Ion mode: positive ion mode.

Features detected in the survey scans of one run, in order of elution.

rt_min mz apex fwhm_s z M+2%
11.48 580.300 2.5e1 7 - -
11.48 261.224 2.2e1 2 - -
11.48 165.983 1.5e1 4 - -
11.48 488.269 8.1e0 5 - -
11.48 223.998 7.1e0 3 - -
11.48 286.117 7.1e0 5 - -
11.48 102.088 4.1e0 5 - -
11.48 471.105 3.0e0 4 - -
11.48 104.112 2.0e0 3 - -
11.50 532.360 2.0e1 11 - -
11.50 154.993 1.6e1 6 - -
11.50 169.985 1.2e1 4 - -
11.50 243.890 1.0e1 5 - -
11.50 158.000 9.1e0 3 - -
11.50 111.982 8.4e0 5 - -
11.50 101.509 8.1e0 13 - -
11.51 139.994 3.7e1 8 - -
11.51 112.520 1.5e1 8 - -
11.51 109.966 3.0e0 3 - -
11.52 130.970 2.1e1 17 - -
11.52 159.973 8.6e0 5 - -
11.52 355.279 8.1e0 5 - -
11.52 103.959 5.1e0 4 - -
11.53 497.324 1.9e1 5 - -
11.53 114.019 4.1e0 5 - -
11.53 236.937 4.1e0 4 - -
11.54 571.249 5.1e0 4 - -
11.55 110.525 5.1e0 4 - -
11.56 479.295 1.8e1 3 - -
11.57 100.510 3.6e1 42 - -
11.58 145.930 7.7e0 6 - -
11.58 651.201 3.0e0 5 - -
11.59 113.018 1.6e1 11 - -
11.59 101.011 7.1e0 8 - -
11.59 196.000 5.9e0 4 - -
11.59 256.911 3.9e0 4 - -
11.59 522.302 2.9e1 4 - -
11.59 184.986 2.4e1 8 - -
11.59 100.014 1.4e1 4 - -
11.59 146.996 5.8e0 4 - -
11.60 140.954 4.7e0 7 - -
11.61 110.020 3.3e1 21 - -
11.61 164.993 2.0e0 4 - -
11.62 241.890 1.9e1 7 - -
11.62 165.995 1.1e1 2 - -
11.62 101.070 9.8e0 13 - -
11.62 101.011 7.1e0 8 - -
11.62 125.966 6.1e0 3 - -
11.62 185.986 4.1e0 4 - -
11.62 100.965 3.0e0 7 - -
11.63 279.242 3.4e1 8 - -
11.65 469.258 8.5e0 6 - -
11.66 115.967 2.3e1 8 - -
11.66 117.964 1.1e1 10 - -
11.66 110.526 5.1e0 8 - -
11.67 279.238 3.2e1 4 - -
11.67 128.957 2.9e1 13 - -
11.67 182.976 2.7e1 5 - -
11.68 143.966 3.0e1 7 - -
11.68 137.968 8.1e0 8 - -
11.69 287.637 5.1e0 4 - -
11.69 521.717 2.4e0 3 - -
11.70 337.279 1.9e1 3 - -
11.70 124.953 3.0e0 5 - -
11.70 140.998 2.0e1 8 - -
11.70 489.267 1.4e1 4 - -
11.70 156.969 5.1e0 4 - -
11.71 484.400 2.0e0 4 - -
11.71 135.128 2.0e0 5 - -
11.72 111.932 2.0e0 4 - -
11.73 241.893 2.0e1 8 - -
11.73 581.278 5.1e0 3 - -
11.73 146.988 4.1e0 5 - -
11.74 632.219 4.1e0 2 - -
11.75 101.073 8.1e0 4 - -
11.75 112.523 1.6e1 5 - -
11.75 111.979 1.5e1 4 - -
11.76 149.952 6.1e0 6 - -
11.77 101.512 7.1e0 4 - -
11.77 568.244 6.1e0 3 - -
11.77 111.932 2.0e0 4 - -
11.78 335.262 2.7e1 8 - -
11.80 117.958 1.0e1 3 - -
11.80 114.017 4.1e0 4 - -
11.80 113.019 1.7e1 9 - -
11.81 101.010 5.1e0 5 - -
11.82 184.992 2.7e1 8 - -
11.82 102.092 4.0e0 6 - -
11.83 101.015 7.1e0 5 - -
11.83 102.036 5.1e0 7 - -
11.83 236.942 4.1e0 4 - -
11.84 279.241 2.4e1 8 - -
11.84 101.010 5.1e0 5 - -
11.85 102.508 5.1e0 5 - -
11.86 616.486 7.1e0 3 - -
11.86 520.390 2.0e0 4 - -
11.86 130.972 2.0e1 5 - -
11.87 223.992 1.1e1 7 - -
11.87 109.522 7.1e0 7 - -
11.87 130.010 6.1e0 12 - -
11.88 100.012 1.3e1 6 - -
11.88 110.523 7.1e0 3 - -
11.88 160.979 3.0e0 5 - -
11.88 438.345 2.0e0 3 - -
11.88 468.113 2.0e0 4 - -
11.89 116.974 4.1e0 5 - -
11.89 127.965 3.0e0 4 - -
11.89 128.038 2.0e0 4 - -
11.91 140.996 2.5e1 2 - -
11.91 313.245 2.4e1 3 - -
11.91 467.366 1.2e1 3 - -
11.91 165.987 1.0e1 5 - -
11.91 282.911 7.1e0 6 - -
11.91 102.130 4.1e0 5 - -
11.91 128.955 2.1e1 7 - -
11.91 101.510 4.1e0 3 - -
11.91 410.823 2.0e0 4 - -
11.92 441.365 1.3e1 6 - -
11.92 533.369 1.3e1 6 - -
11.92 322.302 1.2e1 4 - -
11.92 101.072 9.8e0 6 - -
11.93 445.324 3.7e1 9 - -
11.93 115.969 3.0e1 3 - -
11.93 542.422 1.1e1 4 - -
11.93 140.960 8.3e0 9 - -
11.93 154.968 6.1e0 4 - -
11.93 142.962 4.1e0 5 - -
11.94 396.338 3.1e1 5 - -
11.94 137.976 6.1e0 5 - -
11.95 529.398 5.1e0 5 - -
11.95 578.418 4.1e0 2 - -
11.95 412.363 3.0e0 6 - -
11.96 410.355 3.6e1 13 - -
11.96 141.002 1.7e1 6 - -
11.96 145.958 1.5e1 3 - -
11.96 142.998 7.5e0 4 - -
11.96 277.217 3.0e0 4 - -
11.97 110.021 3.4e1 26 - -
11.97 291.262 1.7e1 4 - -
11.97 397.346 9.7e0 4 - -
11.97 130.973 2.1e1 4 - -
11.98 258.900 1.6e1 5 - -
11.98 460.340 6.1e0 5 - -
11.98 100.961 5.1e0 5 - -
11.99 424.364 2.3e1 8 - -
11.99 137.969 1.4e1 3 - -
11.99 349.301 9.1e0 3 - -
11.99 101.013 9.1e0 5 - -
11.99 114.974 6.1e0 4 - -
11.99 511.418 6.1e0 5 - -
12.00 507.283 4.1e0 6 - -
12.00 287.254 3.0e0 5 - -
12.02 111.942 3.6e0 3 - -
12.02 141.991 1.8e1 6 - -
12.02 110.524 7.1e0 3 - -
12.02 112.092 4.2e0 3 - -
12.03 498.394 2.1e1 3 - -
12.03 367.339 9.1e0 8 - -
12.04 130.970 2.5e1 24 - -
12.04 112.519 2.0e1 25 - -
12.04 144.980 1.1e1 5 - -
12.04 111.985 1.1e1 4 - -
12.04 100.015 9.1e0 7 - -
12.04 125.962 6.1e0 4 - -
12.04 109.024 4.1e0 3 - -
12.05 379.319 3.3e1 3 - -
12.05 262.152 6.3e0 3 - -
12.06 468.386 1.4e1 3 - -
12.06 165.991 1.2e1 8 - -
12.08 380.346 2.6e1 6 - -
12.08 396.340 2.3e1 4 - -
12.08 137.967 1.1e1 6 - -
12.08 149.952 5.1e0 5 - -
12.08 114.973 7.1e0 6 - -
12.09 128.953 2.0e1 5 - -
12.09 291.263 1.2e1 3 - -
12.10 415.311 1.9e1 6 - -
12.10 441.367 7.1e0 5 - -
12.10 515.372 2.0e0 4 - -
12.11 579.288 7.0e0 6 - -
12.11 201.012 6.7e0 4 - -
12.12 277.188 1.9e1 9 - -
12.13 380.342 3.4e1 4 - -
12.13 154.974 1.6e1 5 - -
12.13 125.969 1.0e1 5 - -
12.13 184.988 3.6e1 6 - -
12.13 433.234 8.4e0 5 - -
12.13 196.000 5.1e0 4 - -
12.13 147.946 4.1e0 4 - -
12.13 201.975 2.0e0 3 - -
12.14 102.037 4.3e0 6 - -
12.15 137.965 1.0e1 3 - -
12.15 144.986 9.1e0 3 - -
12.15 114.016 5.8e0 5 - -
12.15 381.355 4.1e0 6 - -
12.16 291.256 1.6e1 4 - -
12.17 327.247 9.1e0 6 - -
12.17 139.016 3.0e0 5 - -
12.17 538.744 2.0e0 5 - -
12.17 259.169 2.0e0 5 - -
12.19 182.979 2.4e1 5 - -
12.19 397.331 5.1e0 4 - -
12.19 380.338 2.7e1 4 - -
12.19 241.892 2.6e1 11 - -
12.19 100.016 1.1e1 5 - -
12.19 184.005 4.1e0 4 - -
12.20 393.326 9.1e0 8 - -
12.20 110.982 3.0e0 4 - -
12.21 379.312 2.2e1 4 - -
12.21 112.076 3.0e0 5 - -
12.22 366.327 3.0e1 6 - -
12.22 445.327 1.9e1 4 - -
12.22 489.343 8.1e0 4 - -
12.22 367.336 6.1e0 6 - -
12.23 523.359 1.0e1 5 - -
12.23 116.980 3.0e0 5 - -
12.23 270.908 2.0e0 2 - -
12.24 128.958 2.0e1 9 - -
12.24 576.430 5.1e0 4 - -
12.24 591.276 3.0e0 4 - -
12.24 223.987 1.3e1 10 - -
12.25 350.332 6.1e0 4 - -
12.26 137.975 1.3e1 5 - -
12.26 114.018 1.0e1 4 - -
12.27 143.965 3.5e1 7 - -
12.27 444.329 4.1e0 3 - -
12.28 112.519 2.1e1 12 - -
12.29 497.347 1.9e1 7 - -
12.30 108.021 3.9e0 9 - -
12.30 110.522 7.1e0 4 - -
12.32 154.999 1.2e1 5 - -
12.32 167.985 4.1e0 5 - -
12.34 115.967 2.8e1 18 - -
12.34 145.958 1.5e1 4 - -
12.34 117.960 1.3e1 5 - -
12.34 416.313 4.1e0 4 - -
12.35 113.017 2.1e1 5 - -
12.35 137.972 1.2e1 5 - -
12.35 142.998 1.1e1 9 - -
12.35 282.917 7.1e0 4 - -
12.36 101.511 1.0e1 6 - -
12.37 556.468 7.1e0 5 - -
12.37 498.394 4.1e0 4 - -
12.38 112.088 3.0e0 9 - -
12.39 141.000 2.3e1 9 - -
12.39 128.955 1.4e1 5 - -
12.39 113.020 1.4e1 4 - -
12.39 156.984 9.1e0 6 - -
12.40 149.029 1.3e1 4 - -
12.40 517.221 2.0e0 5 - -
12.41 138.979 1.2e1 3 - -
12.42 258.903 8.1e0 4 - -
12.42 139.025 4.1e0 4 - -
12.43 113.969 3.8e1 13 - -
12.43 130.012 7.1e0 4 - -
12.43 102.121 5.1e0 3 - -
12.43 180.009 3.0e0 5 - -
12.43 111.779 2.0e0 4 - -
12.45 117.961 1.1e1 2 - -
12.45 101.013 7.1e0 3 - -
12.45 140.946 5.4e0 4 - -
12.46 125.967 7.1e0 6 - -
12.46 169.984 6.8e0 4 - -
12.46 113.016 2.1e1 9 - -
12.46 101.070 7.1e0 4 - -
12.48 473.351 9.1e0 4 - -
12.48 142.963 6.3e0 8 - -
12.48 100.955 5.1e0 4 - -
12.49 125.961 6.1e0 3 - -
12.50 311.907 3.0e0 3 - -
12.50 224.992 3.0e0 5 - -
12.51 522.365 1.9e1 12 - -
12.51 165.991 1.6e1 5 - -
12.51 153.960 7.2e0 5 - -
12.51 341.361 4.1e0 3 - -
12.52 101.073 1.4e1 4 - -
12.52 156.991 9.1e0 4 - -
12.52 145.960 1.7e1 9 - -
12.52 102.507 5.2e0 5 - -
12.52 215.888 3.0e0 2 - -
12.53 149.027 2.5e1 3 - -
12.53 243.895 1.5e1 5 - -
12.53 340.371 9.8e0 5 - -
12.53 429.323 9.1e0 3 - -
12.53 159.972 8.1e0 10 - -
12.53 205.094 6.1e0 7 - -
12.54 138.968 5.5e0 6 - -
12.54 219.177 3.0e0 4 - -
12.54 110.950 2.0e0 2 - -
12.55 433.245 7.1e0 3 - -
12.56 112.519 1.8e1 9 - -
12.56 137.965 1.1e1 6 - -
12.56 284.916 9.1e0 5 - -
12.56 100.962 8.1e0 6 - -
12.56 415.299 5.0e0 5 - -
12.57 100.015 1.3e1 13 - -
12.57 143.965 3.9e1 15 - -
12.57 128.953 2.0e1 6 - -
12.57 468.398 1.6e1 5 - -
12.57 111.984 7.1e0 6 - -
12.57 102.036 3.5e0 4 - -
12.57 142.956 3.0e0 4 - -
12.58 241.891 2.5e1 8 - -
12.58 474.351 5.1e0 4 - -
12.58 109.968 4.1e0 6 - -
12.58 338.354 3.0e0 4 - -
12.58 157.089 2.0e0 3 - -
12.59 125.972 1.2e1 3 - -
12.59 149.994 3.6e0 5 - -
12.59 139.923 2.0e0 5 - -
12.60 138.993 8.1e0 6 - -
12.60 639.220 3.9e0 4 - -
12.61 110.021 3.7e1 84 - -
12.61 130.969 1.2e1 5 - -
12.62 109.962 6.1e0 4 - -
12.62 335.265 6.1e0 5 - -
12.62 139.021 2.0e0 3 - -
12.63 137.971 1.8e1 8 - -
12.63 223.989 1.7e1 6 - -
12.63 110.522 9.1e0 5 - -
12.63 556.468 9.1e0 4 - -
12.63 102.098 5.1e0 5 - -
12.63 495.386 4.1e0 3 - -
12.63 112.116 3.0e0 5 - -
12.63 243.894 1.9e1 4 - -
12.63 512.413 1.2e1 4 - -
12.64 112.517 2.1e1 6 - -
12.64 153.966 1.0e1 5 - -
12.64 102.131 5.1e0 4 - -
12.64 102.512 5.1e0 5 - -
12.65 146.982 5.1e0 5 - -
12.65 114.976 4.5e0 6 - -
12.65 108.028 4.1e0 3 - -
12.65 927.250 3.0e0 5 - -
12.66 117.961 1.2e1 4 - -
12.66 100.962 8.1e0 4 - -
12.67 154.968 1.5e1 4 - -
12.67 517.390 1.1e1 7 - -
12.67 187.990 4.1e0 5 - -
12.67 130.007 4.1e0 4 - -
12.68 156.994 1.0e1 10 - -
12.68 284.924 1.0e1 3 - -
12.68 154.997 9.3e0 4 - -
12.68 101.079 9.1e0 3 - -
12.68 112.962 8.1e0 4 - -
12.68 114.016 6.1e0 5 - -
12.69 223.992 1.8e1 7 - -
12.69 561.395 4.1e0 5 - -
12.70 243.889 2.1e1 6 - -
12.71 115.967 2.0e1 6 - -
12.71 245.897 6.1e0 5 - -
12.71 179.991 2.0e0 6 - -
12.72 219.989 2.0e0 5 - -
12.74 158.963 3.8e1 3 - -
12.74 171.991 3.0e0 3 - -
12.74 669.128 3.0e0 3 - -
12.74 140.995 2.8e1 6 - -
12.74 429.329 2.2e1 8 - -
12.74 146.971 5.1e0 3 - -
12.74 526.445 4.1e0 5 - -
12.75 468.401 1.6e1 7 - -
12.75 196.000 5.1e0 4 - -
12.76 115.970 2.4e1 4 - -
12.76 144.990 1.1e1 7 - -
12.76 158.016 6.1e0 2 - -
12.76 244.897 3.0e0 3 - -
12.77 241.890 2.6e1 9 - -
12.77 117.959 1.1e1 4 - -
12.77 495.384 3.0e0 5 - -
12.78 109.021 5.1e0 9 - -
12.79 219.170 2.0e0 5 - -
12.79 128.959 1.6e1 5 - -
12.79 102.032 5.1e0 5 - -
12.80 145.960 1.9e1 6 - -
12.80 363.317 1.1e1 6 - -
12.80 424.378 1.0e1 3 - -
12.80 108.965 4.1e0 4 - -
12.80 147.970 4.1e0 3 - -
12.82 140.999 2.8e1 6 - -
12.82 182.969 2.3e1 3 - -
12.82 512.413 1.0e1 8 - -
12.82 112.688 3.0e0 6 - -
12.85 169.984 6.1e0 5 - -
12.85 108.021 5.1e0 6 - -
12.85 240.885 3.0e0 6 - -
12.85 153.965 8.1e0 3 - -
12.85 109.526 4.1e0 4 - -
12.85 113.519 4.1e0 4 - -
12.86 154.967 1.3e1 4 - -
12.86 102.100 3.2e0 6 - -
12.87 128.958 1.5e1 4 - -
12.88 114.016 6.1e0 4 - -
12.88 389.831 3.0e0 4 - -
12.88 588.380 3.0e0 3 - -
12.89 159.965 1.0e1 6 - -
12.89 188.985 7.1e0 3 - -
12.90 140.994 2.7e1 6 - -
12.90 130.007 6.1e0 7 - -
12.90 109.519 4.1e0 4 - -
12.91 113.020 2.3e1 7 - -
